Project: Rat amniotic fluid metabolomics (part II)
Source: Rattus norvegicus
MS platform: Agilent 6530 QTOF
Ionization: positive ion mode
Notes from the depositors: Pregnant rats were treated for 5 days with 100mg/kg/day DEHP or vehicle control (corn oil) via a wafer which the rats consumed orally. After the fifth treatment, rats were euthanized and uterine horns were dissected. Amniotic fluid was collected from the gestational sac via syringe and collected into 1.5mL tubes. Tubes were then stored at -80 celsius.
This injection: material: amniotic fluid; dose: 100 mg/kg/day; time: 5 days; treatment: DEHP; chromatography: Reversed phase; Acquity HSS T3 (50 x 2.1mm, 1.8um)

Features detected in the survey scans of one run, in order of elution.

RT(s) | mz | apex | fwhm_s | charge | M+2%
700 | 213.067 | 5.5e3 | 6 | 1 | -
701 | 191.084 | 2.9e3 | 4 | 1 | -
701 | 170.990 | 1.9e3 | 14 | - | -
701 | 277.049 | 2.0e3 | 5 | - | -
704 | 184.991 | 4.8e3 | 41 | - | -
704 | 136.044 | 2.1e3 | 9 | - | -
706 | 136.040 | 1.8e3 | 6 | - | -
710 | 151.036 | 2.4e3 | 23 | - | -
717 | 139.965 | 2.1e3 | 7 | - | -
718 | 143.996 | 5.4e3 | 139 | - | -
718 | 227.126 | 2.3e3 | 9 | 1 | -
719 | 144.985 | 2.3e3 | 61 | - | -
720 | 140.990 | 1.9e3 | 8 | - | -
722 | 139.965 | 2.2e3 | 5 | - | -
723 | 513.207 | 3.1e3 | 6 | - | -
725 | 173.977 | 1.9e3 | 61 | - | -
725 | 168.016 | 1.8e3 | 137 | - | -
729 | 136.041 | 2.0e3 | 48 | - | -
731 | 170.990 | 2.0e3 | 24 | - | -
731 | 136.044 | 1.8e3 | 5 | - | -
732 | 140.990 | 2.1e3 | 9 | - | -
732 | 197.117 | 1.9e3 | 8 | - | -
734 | 151.036 | 2.1e3 | 22 | - | -
736 | 144.986 | 2.0e3 | 10 | - | -
741 | 168.986 | 2.7e3 | 13 | - | -
746 | 140.986 | 2.2e3 | 16 | - | -
749 | 144.985 | 2.2e3 | 36 | - | -
750 | 136.039 | 2.1e3 | 5 | - | -
754 | 923.013 | 2.1e3 | 239 | - | -
755 | 254.174 | 1.9e3 | 6 | - | -
758 | 132.003 | 4.8e3 | 681 | - | -
759 | 136.039 | 2.2e3 | 6 | - | -
763 | 170.990 | 2.0e3 | 16 | - | -
764 | 184.992 | 5.0e3 | 6 | - | -
767 | 186.991 | 2.8e3 | 58 | - | -
770 | 170.989 | 1.8e3 | 10 | - | -
771 | 129.026 | 1.9e3 | 10 | - | -
774 | 140.962 | 2.1e3 | 7 | - | -
775 | 489.164 | 3.1e3 | 18 | - | -
775 | 139.966 | 2.6e3 | 64 | - | -
775 | 491.161 | 2.0e3 | 19 | 1 | -
777 | 136.042 | 2.0e3 | 24 | - | -
779 | 168.015 | 1.8e3 | 21 | - | -
781 | 249.128 | 2.3e3 | 3 | - | -
782 | 170.992 | 1.8e3 | 7 | - | -
785 | 140.993 | 2.1e3 | 15 | - | -
785 | 129.025 | 1.8e3 | 8 | - | -
787 | 563.201 | 6.6e3 | 7 | 1 | 70
787 | 170.990 | 1.9e3 | 4 | - | -
787 | 140.963 | 1.8e3 | 15 | - | -
789 | 145.956 | 2.5e3 | 112 | - | -
790 | 118.086 | 2.1e3 | 63 | - | -
791 | 203.104 | 1.9e3 | 5 | - | -
794 | 136.041 | 2.1e3 | 13 | - | -
795 | 140.989 | 2.5e3 | 5 | - | -
797 | 170.989 | 2.1e3 | 27 | - | -
799 | 156.989 | 1.8e3 | 16 | - | -
800 | 214.918 | 1.9e3 | 98 | - | -
800 | 116.028 | 2.0e3 | 144 | - | -
801 | 200.025 | 1.9e3 | 53 | - | -
801 | 129.024 | 1.8e3 | 4 | - | -
803 | 214.919 | 1.8e3 | 31 | - | -
805 | 140.994 | 2.3e3 | 8 | - | -
806 | 173.976 | 2.2e3 | 20 | - | -
809 | 186.992 | 2.5e3 | 9 | - | -
809 | 200.024 | 2.0e3 | 9 | - | -
810 | 129.027 | 1.8e3 | 13 | - | -
811 | 236.072 | 6.5e3 | 5 | - | -
811 | 347.161 | 3.3e3 | 5 | 1 | -
812 | 214.091 | 2.2e3 | 6 | - | -
814 | 186.990 | 2.7e3 | 17 | - | -
814 | 136.038 | 2.1e3 | 5 | - | -
817 | 249.112 | 3.0e3 | 4 | - | -
819 | 200.025 | 1.9e3 | 10 | - | -
820 | 140.963 | 1.9e3 | 5 | - | -
822 | 194.118 | 4.3e3 | 277 | - | -
823 | 136.041 | 2.1e3 | 24 | - | -
824 | 151.036 | 2.5e3 | 103 | - | -
824 | 168.016 | 2.1e3 | 108 | - | -
825 | 185.117 | 3.7e3 | 6 | 1 | -
825 | 173.978 | 2.1e3 | 26 | - | -
828 | 139.967 | 2.6e3 | 73 | - | -
830 | 140.963 | 1.9e3 | 5 | - | -
833 | 136.039 | 2.2e3 | 17 | - | -
833 | 214.918 | 1.8e3 | 15 | - | -
833 | 156.989 | 1.8e3 | 17 | - | -
835 | 261.110 | 5.9e3 | 5 | 1 | -
839 | 347.162 | 3.2e3 | 5 | 1 | -
842 | 140.989 | 2.9e3 | 11 | - | -
847 | 170.989 | 2.1e3 | 19 | - | -
848 | 186.990 | 2.9e3 | 14 | - | -
849 | 129.028 | 1.8e3 | 9 | - | -
851 | 155.107 | 2.9e3 | 7 | - | -
851 | 187.133 | 2.7e3 | 7 | - | -
851 | 173.975 | 2.0e3 | 26 | - | -
852 | 230.175 | 2.1e3 | 5 | - | -
852 | 252.157 | 3.6e3 | 5 | - | -
852 | 212.165 | 1.9e3 | 5 | - | -
853 | 345.207 | 3.9e3 | 5 | 1 | -
854 | 367.189 | 2.3e3 | 4 | 1 | -
857 | 129.024 | 1.9e3 | 8 | - | -
858 | 140.989 | 2.8e3 | 12 | - | -
859 | 144.984 | 2.7e3 | 109 | - | -
860 | 170.989 | 2.0e3 | 18 | - | -
862 | 136.042 | 2.1e3 | 17 | - | -
864 | 213.146 | 5.1e3 | 6 | - | -
864 | 173.977 | 2.0e3 | 29 | - | -
865 | 222.960 | 2.5e3 | 210 | - | -
866 | 129.028 | 1.9e3 | 5 | - | -
870 | 214.180 | 7.2e3 | 7 | 1 | -
870 | 237.160 | 2.7e3 | 5 | - | -
871 | 415.151 | 3.3e3 | 6 | 1 | -
872 | 394.224 | 6.0e3 | 5 | 1 | -
872 | 396.172 | 3.2e3 | 4 | 2 | -
872 | 430.108 | 2.6e3 | 5 | - | -
872 | 317.135 | 4.8e3 | 5 | 1 | -
872 | 376.189 | 2.4e3 | 6 | - | -
872 | 431.116 | 2.3e3 | 5 | 1 | -
873 | 317.138 | 4.8e3 | 6 | 1 | -
873 | 277.143 | 4.1e3 | 4 | 1 | -
873 | 170.988 | 2.0e3 | 15 | - | -
874 | 140.068 | 2.3e3 | 367 | - | -
874 | 214.919 | 1.9e3 | 37 | - | -
875 | 325.144 | 4.2e3 | 5 | - | -
875 | 136.040 | 2.0e3 | 13 | - | -
876 | 140.987 | 2.7e3 | 4 | - | -
877 | 139.966 | 2.6e3 | 18 | - | -
877 | 275.118 | 2.1e3 | 7 | - | -
878 | 191.164 | 3.2e3 | 8 | - | -
878 | 59.050 | 2.9e3 | 6 | - | -
878 | 227.164 | 2.2e3 | 7 | - | -
879 | 115.112 | 2.1e3 | 7 | - | -
880 | 149.009 | 2.3e3 | 3 | - | -
880 | 127.113 | 2.2e3 | 4 | - | -
881 | 239.178 | 2.6e3 | 5 | - | -
881 | 192.141 | 2.1e3 | 6 | - | -
882 | 127.985 | 4.2e3 | 278 | - | -
882 | 127.111 | 1.9e3 | 3 | - | -
882 | 216.196 | 6.1e3 | 4 | 1 | -
882 | 129.025 | 2.0e3 | 10 | - | -
885 | 136.040 | 2.1e3 | 12 | - | -
887 | 178.123 | 1.9e3 | 106 | - | -
888 | 300.279 | 2.4e3 | 7 | 2 | -
889 | 149.005 | 2.2e3 | 19 | - | -
891 | 200.027 | 1.9e3 | 6 | - | -
893 | 324.226 | 1.8e3 | 6 | - | -
894 | 277.143 | 4.3e3 | 12 | - | -
894 | 156.989 | 1.9e3 | 12 | - | -
895 | 140.069 | 1.8e3 | 7 | - | -
896 | 118.086 | 2.2e3 | 113 | - | -
897 | 116.028 | 1.8e3 | 34 | - | -
898 | 249.114 | 2.3e3 | 4 | - | -
898 | 265.141 | 2.0e3 | 4 | 1 | -
899 | 186.987 | 2.8e3 | 3 | - | -
900 | 177.056 | 3.3e3 | 5 | - | -
900 | 140.987 | 2.6e3 | 4 | - | -
900 | 173.976 | 2.1e3 | 63 | - | -
901 | 222.960 | 2.3e3 | 26 | - | -
903 | 347.186 | 2.9e3 | 5 | 1 | -
905 | 297.169 | 2.6e3 | 9 | - | -
906 | 151.557 | 3.9e3 | 5 | 2 | -
906 | 307.086 | 3.6e3 | 6 | 1 | -
906 | 57.071 | 2.8e3 | 6 | - | -
906 | 205.017 | 2.8e3 | 7 | - | -
906 | 261.082 | 2.5e3 | 5 | - | -
906 | 214.919 | 2.0e3 | 35 | - | -
906 | 170.990 | 1.9e3 | 30 | - | -
907 | 302.107 | 3.2e3 | 6 | 1 | -
907 | 156.991 | 1.9e3 | 22 | - | -
908 | 186.990 | 3.1e3 | 57 | - | -
910 | 233.117 | 2.7e3 | 5 | 1 | -
911 | 129.027 | 2.3e3 | 26 | - | -
911 | 136.041 | 2.0e3 | 13 | - | -
913 | 140.993 | 2.6e3 | 3 | - | -
914 | 168.016 | 2.1e3 | 49 | - | -
915 | 149.004 | 1.9e3 | 20 | - | -
915 | 254.173 | 4.8e3 | 6 | - | -
916 | 307.092 | 2.1e3 | 7 | - | -
917 | 223.131 | 1.9e3 | 10 | - | -
918 | 255.160 | 3.2e3 | 4 | - | -
919 | 143.996 | 6.7e3 | 167 | - | -
921 | 301.142 | 8.3e3 | 5 | 1 | -
921 | 279.160 | 7.2e3 | 5 | 1 | -
921 | 165.092 | 3.9e3 | 5 | - | -
921 | 277.146 | 3.8e3 | 4 | - | -
921 | 179.571 | 2.8e3 | 5 | - | -
921 | 300.135 | 2.0e3 | 4 | - | -
921 | 278.152 | 3.7e3 | 5 | - | -
924 | 136.041 | 1.9e3 | 8 | - | -
925 | 186.988 | 3.3e3 | 2 | - | -
926 | 170.990 | 1.9e3 | 45 | - | -
926 | 317.136 | 7.3e3 | 5 | 1 | -
927 | 149.015 | 2.1e3 | 4 | - | -
927 | 369.205 | 5.9e3 | 5 | 1 | -
927 | 186.991 | 3.1e3 | 2 | - | -
928 | 347.222 | 4.3e3 | 5 | 1 | -
929 | 140.993 | 3.1e3 | 11 | - | -
929 | 315.137 | 1.9e3 | 3 | - | -
929 | 222.960 | 2.4e3 | 189 | - | -
931 | 299.128 | 4.4e3 | 5 | 1 | 9
